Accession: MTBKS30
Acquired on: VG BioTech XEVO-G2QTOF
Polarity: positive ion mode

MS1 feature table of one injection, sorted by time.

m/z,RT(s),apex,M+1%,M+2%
772.617,694,1.7e2,-,-
745.578,694,1.5e2,-,-
833.638,694,1.4e2,-,-
235.133,694,1.4e2,-,-
613.516,697,2.5e2,-,-
503.350,697,2.4e2,-,-
171.155,697,2.3e2,-,-
723.471,697,2.3e2,-,-
657.534,697,1.9e2,29,-
745.605,697,1.7e2,-,-
353.212,697,1.7e2,-,-
235.185,697,1.4e2,-,-
701.568,697,1.3e2,-,-
634.427,699,3.7e2,-,-
480.424,699,2.6e2,-,-
136.022,699,2.3e2,-,-
251.185,699,2.2e2,-,-
139.915,699,1.3e2,-,-
103.132,699,1.2e2,-,-
458.339,699,1.9e2,-,-
128.106,701,1.9e2,-,-
187.128,701,1.6e2,-,-
273.107,701,1.3e2,-,-
508.459,701,1.7e2,-,-
383.176,701,1.3e2,-,-
321.137,702,2.9e2,-,-
182.192,702,2.1e2,-,-
151.096,702,1.7e2,-,-
112.089,702,1.4e2,-,-
187.123,702,1.6e2,-,-
122.925,702,1.3e2,-,-
284.333,703,2.0e2,-,-
898.618,703,1.6e2,-,-
525.226,703,1.5e2,-,-
565.155,705,1.6e2,-,-
701.418,705,1.5e2,-,-
565.133,705,1.3e2,-,-
295.225,705,1.2e2,-,-
381.153,705,1.2e2,-,-
353.208,705,3.3e2,-,-
509.225,705,2.3e2,-,-
326.375,705,2.3e2,-,-
898.586,705,2.2e2,-,-
568.490,705,1.5e2,-,-
458.284,705,1.2e2,-,-
598.632,705,1.2e2,-,-
281.298,705,1.2e2,-,-
365.167,705,3.7e2,-,-
293.210,705,1.7e2,-,-
182.196,705,1.6e2,-,-
121.064,706,2.2e2,-,-
353.200,706,2.0e2,-,-
139.913,706,1.8e2,-,-
401.208,706,1.8e2,-,-
254.150,706,2.2e2,-,-
679.452,706,1.9e2,-,-
353.217,706,1.9e2,-,-
383.188,706,1.8e2,-,-
338.336,706,1.8e2,-,-
222.849,706,1.3e2,-,-
59.060,706,1.2e2,-,-
363.150,707,3.1e2,-,-
367.179,707,2.6e2,-,-
589.398,707,2.5e2,-,-
235.183,707,2.3e2,-,-
331.150,707,1.7e2,-,-
142.123,707,3.0e2,-,-
236.145,707,2.5e2,-,-
413.299,707,1.4e2,-,-
549.163,707,1.3e2,-,-
224.167,707,1.3e2,-,-
207.163,708,2.0e2,-,-
235.175,708,1.9e2,-,-
422.309,708,1.3e2,-,-
363.156,708,2.9e2,-,-
837.517,708,2.5e2,-,-
399.190,708,2.5e2,-,-
246.117,708,2.4e2,-,-
251.183,708,2.3e2,-,-
545.387,708,1.9e2,-,-
897.564,708,1.9e2,-,-
149.021,708,1.9e2,-,-
369.199,708,1.5e2,-,-
158.099,708,1.3e2,-,-
231.098,709,3.0e2,-,-
234.960,709,2.5e2,-,-
677.445,709,2.3e2,-,-
347.179,709,1.7e2,-,-
275.122,709,1.7e2,-,-
128.109,709,1.6e2,-,-
179.062,709,1.3e2,-,-
242.283,709,3.4e2,-,-
766.502,709,2.2e2,-,-
236.962,709,2.2e2,-,-
240.157,709,1.9e2,-,-
111.019,709,1.5e2,-,-
100.076,709,1.4e2,-,-
638.426,710,1.9e2,-,-
385.199,710,1.2e2,-,-
114.092,710,1.7e2,-,-
